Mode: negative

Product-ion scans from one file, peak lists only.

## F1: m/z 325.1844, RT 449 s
183.0119 = 1.3
184.0200 = 1.1
216.0099 = 1.3
304.9834 = 1.5
325.1847 = 100.0

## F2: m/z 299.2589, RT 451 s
59.0134 = 44.4
299.2590 = 100.0

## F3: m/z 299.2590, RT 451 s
59.0135 = 44.8
299.2592 = 100.0

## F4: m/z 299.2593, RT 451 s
299.2594 = 100.0

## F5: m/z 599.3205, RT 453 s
599.3207 = 100.0

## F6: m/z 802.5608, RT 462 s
802.5609 = 100.0

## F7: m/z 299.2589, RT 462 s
253.2538 = 22.6
299.2593 = 100.0

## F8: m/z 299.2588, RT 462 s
253.2537 = 23.5
299.2591 = 100.0

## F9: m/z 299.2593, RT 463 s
299.2595 = 100.0

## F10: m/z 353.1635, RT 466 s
97.9314 = 13.8
113.9264 = 9.0
114.9342 = 24.4
353.1643 = 100.0

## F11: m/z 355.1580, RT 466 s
99.9258 = 19.6
115.9207 = 12.6
116.9286 = 33.3
355.1584 = 100.0

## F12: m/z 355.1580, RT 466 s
99.9257 = 14.7
115.9206 = 9.7
116.9284 = 25.7
355.1584 = 100.0

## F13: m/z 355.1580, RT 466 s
99.9259 = 15.9
115.9208 = 11.1
116.9286 = 28.3
355.1583 = 100.0

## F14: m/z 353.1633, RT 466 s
97.9313 = 14.0
113.9262 = 9.3
114.9340 = 26.7
353.1646 = 100.0

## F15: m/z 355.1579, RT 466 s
99.9258 = 18.9
115.9207 = 12.2
116.9285 = 33.5
355.1584 = 100.0

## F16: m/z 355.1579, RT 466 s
99.9258 = 15.5
115.9207 = 9.7
116.9286 = 27.1
355.1582 = 100.0

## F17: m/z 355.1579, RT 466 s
99.9257 = 16.8
115.9207 = 10.2
116.9285 = 28.7
355.1582 = 100.0

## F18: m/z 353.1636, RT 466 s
97.9314 = 14.8
113.9264 = 9.9
114.9342 = 25.5
353.1642 = 100.0

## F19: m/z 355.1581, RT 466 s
99.9258 = 20.6
115.9207 = 12.9
116.9285 = 36.0
225.2219 = 0.7
311.1682 = 1.1
325.1472 = 0.9
343.1586 = 1.4
355.1584 = 100.0

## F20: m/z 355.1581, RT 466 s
99.9257 = 15.7
115.9205 = 9.7
116.9285 = 28.3
355.1582 = 100.0

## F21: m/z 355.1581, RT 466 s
99.9256 = 14.7
115.9204 = 10.1
116.9283 = 28.8
355.1581 = 100.0

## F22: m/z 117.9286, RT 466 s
100.9260 = 17.6
101.9241 = 2.0
117.9286 = 100.0

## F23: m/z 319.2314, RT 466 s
79.9573 = 8.6
319.2318 = 100.0

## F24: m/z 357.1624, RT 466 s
99.9259 = 6.1
100.9260 = 5.4
101.9242 = 7.0
115.9208 = 3.3
116.9205 = 2.9
116.9285 = 7.2
117.9190 = 3.9
117.9285 = 8.6
118.9260 = 11.0
313.1705 = 0.9
327.1506 = 0.6
345.1598 = 1.4
357.1616 = 100.0

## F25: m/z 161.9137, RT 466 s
160.9185 = 36.5
161.9138 = 100.0

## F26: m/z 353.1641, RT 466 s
97.9314 = 14.6
99.9259 = 1.8
113.9264 = 9.6
114.9342 = 26.4
115.9208 = 1.2
116.9287 = 2.8
341.1656 = 1.7
353.1655 = 100.0

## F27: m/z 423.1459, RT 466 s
99.9258 = 12.3
115.9207 = 9.4
116.9285 = 21.5
355.1589 = 100.0

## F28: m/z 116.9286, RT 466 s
113.9264 = 2.9
114.9343 = 5.1
116.9286 = 100.0

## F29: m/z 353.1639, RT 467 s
97.9314 = 15.5
99.9259 = 1.5
113.9263 = 10.4
114.9342 = 28.1
116.9286 = 2.8
341.1647 = 1.8
353.1649 = 100.0

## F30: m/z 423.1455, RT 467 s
99.9258 = 12.0
115.9207 = 9.3
116.9286 = 21.7
355.1588 = 100.0

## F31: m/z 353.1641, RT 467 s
97.9314 = 17.3
99.9259 = 2.1
113.9265 = 10.9
114.9343 = 29.5
115.9208 = 1.2
116.9287 = 3.5
341.1654 = 1.8
353.1655 = 100.0

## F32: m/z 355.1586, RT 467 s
113.9264 = 2.9
114.9342 = 4.7
115.9209 = 52.3
116.9286 = 91.1
117.9287 = 10.5
118.9242 = 2.3
118.9268 = 2.7
316.9480 = 2.2
353.1641 = 5.1
355.1586 = 100.0

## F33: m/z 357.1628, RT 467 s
99.9259 = 6.2
100.9261 = 5.7
101.9242 = 7.5
115.9209 = 3.6
116.9207 = 2.8
116.9287 = 7.7
117.9191 = 4.2
117.9286 = 9.0
118.9262 = 11.7
313.1715 = 0.9
345.1607 = 1.4
357.1616 = 100.0

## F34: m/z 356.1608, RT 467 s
99.9260 = 10.3
100.9262 = 6.3
115.9209 = 6.6
116.9208 = 3.3
116.9289 = 17.7
117.9288 = 11.7
312.1706 = 1.0
326.1506 = 0.7
344.1609 = 1.3
356.1613 = 100.0

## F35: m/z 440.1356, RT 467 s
99.9259 = 15.1
115.9209 = 10.9
116.9287 = 26.8
355.1587 = 100.0
440.1360 = 32.5

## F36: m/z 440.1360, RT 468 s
353.1643 = 5.3
355.1587 = 100.0
356.1609 = 28.5
357.1634 = 2.8
440.1360 = 2.9

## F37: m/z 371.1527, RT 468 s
99.9258 = 5.1
115.9208 = 29.9
371.1534 = 100.0

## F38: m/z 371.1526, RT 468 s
99.9258 = 4.9
115.9207 = 30.1
371.1532 = 100.0

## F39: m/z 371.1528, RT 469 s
99.9259 = 5.1
115.9209 = 30.7
371.1534 = 100.0

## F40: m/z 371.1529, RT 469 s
99.9258 = 5.4
115.9208 = 34.2
116.9285 = 1.9
371.1533 = 100.0

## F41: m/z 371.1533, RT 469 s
369.1585 = 4.8
371.1534 = 100.0

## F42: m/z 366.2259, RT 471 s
61.9880 = 100.0
366.2261 = 59.7

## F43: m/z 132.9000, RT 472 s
132.9002 = 100.0

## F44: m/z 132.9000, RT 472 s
115.9208 = 100.0
132.9003 = 35.4

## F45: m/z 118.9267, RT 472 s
101.9239 = 12.3
118.9254 = 100.0

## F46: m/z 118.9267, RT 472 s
101.9240 = 11.6
118.9255 = 100.0

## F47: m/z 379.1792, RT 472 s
97.9313 = 16.1
113.9263 = 10.3
114.9342 = 25.3
379.1798 = 100.0

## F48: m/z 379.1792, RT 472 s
97.9314 = 13.4
114.9341 = 21.0
379.1795 = 100.0

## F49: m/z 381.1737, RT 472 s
99.9259 = 19.1
115.9209 = 12.2
116.9287 = 30.7
337.1837 = 1.0
369.1739 = 0.9
381.1742 = 100.0

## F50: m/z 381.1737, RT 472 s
99.9259 = 21.9
115.9208 = 13.6
116.9286 = 33.8
337.1841 = 1.0
369.1739 = 1.1
381.1741 = 100.0

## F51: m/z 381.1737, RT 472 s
99.9259 = 16.3
115.9208 = 10.0
116.9287 = 25.4
381.1741 = 100.0

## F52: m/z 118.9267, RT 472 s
101.9240 = 11.9
101.9302 = 1.8
118.9255 = 100.0

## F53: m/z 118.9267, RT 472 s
101.9240 = 12.1
118.9254 = 100.0

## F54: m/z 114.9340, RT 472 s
97.9314 = 18.0
99.9258 = 8.7
114.9341 = 100.0

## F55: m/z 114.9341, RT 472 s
97.9314 = 18.0
99.9258 = 8.3
114.9342 = 100.0

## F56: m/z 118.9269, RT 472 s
101.9242 = 8.6
118.9253 = 100.0

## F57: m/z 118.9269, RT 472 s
101.9241 = 8.5
118.9253 = 100.0

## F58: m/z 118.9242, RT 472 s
101.9241 = 11.1
118.9255 = 100.0

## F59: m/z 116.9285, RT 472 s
99.9259 = 18.6
100.9260 = 1.5
116.9289 = 100.0

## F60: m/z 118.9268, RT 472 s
101.9241 = 7.6
118.9252 = 100.0
